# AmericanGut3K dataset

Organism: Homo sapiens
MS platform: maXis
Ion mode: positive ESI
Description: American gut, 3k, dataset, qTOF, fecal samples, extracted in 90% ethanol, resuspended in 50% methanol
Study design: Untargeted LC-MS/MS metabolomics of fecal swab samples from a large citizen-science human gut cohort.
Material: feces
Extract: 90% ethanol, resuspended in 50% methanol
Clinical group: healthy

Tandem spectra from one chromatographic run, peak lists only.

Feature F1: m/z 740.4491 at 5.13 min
#1 171.1399,3
#2 595.3283,3
#3 737.5012,1
#4 740.4496,100

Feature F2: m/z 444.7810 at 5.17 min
#1 89.0590,11
#2 109.1009,4
#3 123.9374,3
#4 127.1106,19
#5 133.0806,8
#6 145.0175,3
#7 145.0372,3
#8 166.0883,5
#9 171.1379,100
#10 172.1410,11
#11 207.1254,5
#12 210.1247,5
#13 221.1449,6
#14 309.1962,3
#15 310.2145,3
#16 373.2103,3
#17 429.1164,10
#18 442.3076,4

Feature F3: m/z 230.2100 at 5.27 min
#1 83.0850,4
#2 95.0867,3
#3 137.1052,4
#4 184.1828,4
#5 184.2002,4
#6 202.2175,47
#7 202.8736,3
#8 211.1668,3
#9 212.1926,3
#10 212.2103,4
#11 213.1790,3
#12 213.1949,4
#13 230.2129,100

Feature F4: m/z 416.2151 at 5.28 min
#1 103.0492,3
#2 119.0857,100
#3 120.0889,14
#4 135.0801,20
#5 281.1415,4
#6 414.3375,2
#7 416.2176,3

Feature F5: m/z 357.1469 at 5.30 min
#1 88.0738,8
#2 99.0788,6
#3 105.0679,12
#4 119.0882,9
#5 135.1147,9
#6 136.0996,8
#7 169.1020,7
#8 173.0059,6
#9 185.0420,6
#10 199.0930,6
#11 216.0857,8
#12 217.1778,8
#13 227.9576,8
#14 303.2322,8
#15 313.1678,7
#16 331.1342,7
#17 339.2406,8
#18 357.1499,100

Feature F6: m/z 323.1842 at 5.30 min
#1 77.0034,6
#2 123.1192,14
#3 135.1215,5
#4 155.0224,5
#5 157.1222,9
#6 163.1496,5
#7 171.1427,8
#8 191.1451,6
#9 192.0793,8
#10 199.1724,9
#11 264.1693,20
#12 277.1408,10
#13 307.2126,6
#14 310.2090,5
#15 321.1687,4
#16 321.2447,7
#17 323.1868,100

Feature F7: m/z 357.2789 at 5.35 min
#1 83.0859,12
#2 121.0991,20
#3 135.1187,31
#4 147.1197,33
#5 149.1334,12
#6 189.1648,13
#7 195.0779,12
#8 209.0987,12
#9 215.1909,16
#10 229.1572,12
#11 267.2701,12
#12 314.1808,18
#13 315.1805,18
#14 333.1901,12
#15 335.1887,15
#16 341.2533,29
#17 355.2603,18
#18 357.2811,100

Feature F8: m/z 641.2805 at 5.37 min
#1 119.0878,5
#2 199.1471,23
#3 221.1432,10
#4 257.1929,7
#5 259.1777,6
#6 313.1871,7
#7 321.2433,5
#8 323.2582,11
#9 400.2139,5
#10 459.2375,6
#11 519.2521,9
#12 579.2736,8
#13 580.2836,5
#14 581.1972,5
#15 581.2630,18
#16 582.2624,6
#17 639.2986,81
#18 641.2798,100

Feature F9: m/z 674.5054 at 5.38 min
#1 89.0581,33
#2 103.0798,23
#3 171.1176,25
#4 212.1522,20
#5 222.1051,20
#6 275.1821,21
#7 357.1481,68
#8 358.1494,32
#9 359.1422,51
#10 365.6733,32
#11 405.1539,21
#12 426.2509,23
#13 518.3242,26
#14 645.7167,21
#15 654.4604,22
#16 657.4699,33
#17 671.2457,23
#18 674.5091,100

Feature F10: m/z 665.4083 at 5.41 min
#1 117.0723,10
#2 133.0886,10
#3 161.9220,10
#4 177.1056,8
#5 194.1316,12
#6 335.1667,31
#7 357.1457,100
#8 358.1473,18
#9 429.1802,8
#10 458.1675,9
#11 608.1769,8
#12 645.0427,9
#13 657.3378,9
#14 662.4149,16
#15 663.2454,12
#16 663.4149,23
#17 663.4646,10
#18 665.4165,84

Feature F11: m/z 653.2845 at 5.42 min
#1 121.1067,9
#2 143.0867,14
#3 175.1318,15
#4 177.1127,10
#5 185.0940,13
#6 201.1097,11
#7 221.1391,10
#8 239.2543,9
#9 252.1562,12
#10 269.2189,23
#11 271.1678,10
#12 292.8375,10
#13 343.1405,10
#14 515.3725,10
#15 558.3381,11
#16 593.2651,14
#17 651.3950,40
#18 653.2852,100

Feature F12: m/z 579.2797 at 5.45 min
#1 136.9084,12
#2 145.0644,9
#3 156.1006,11
#4 177.0763,9
#5 200.1785,10
#6 227.1953,9
#7 268.1244,9
#8 301.7095,9
#9 367.8566,11
#10 381.2682,10
#11 453.1921,9
#12 459.2366,10
#13 519.2534,18
#14 537.0780,10
#15 538.0146,11
#16 570.3373,9
#17 577.3497,26
#18 579.2830,100
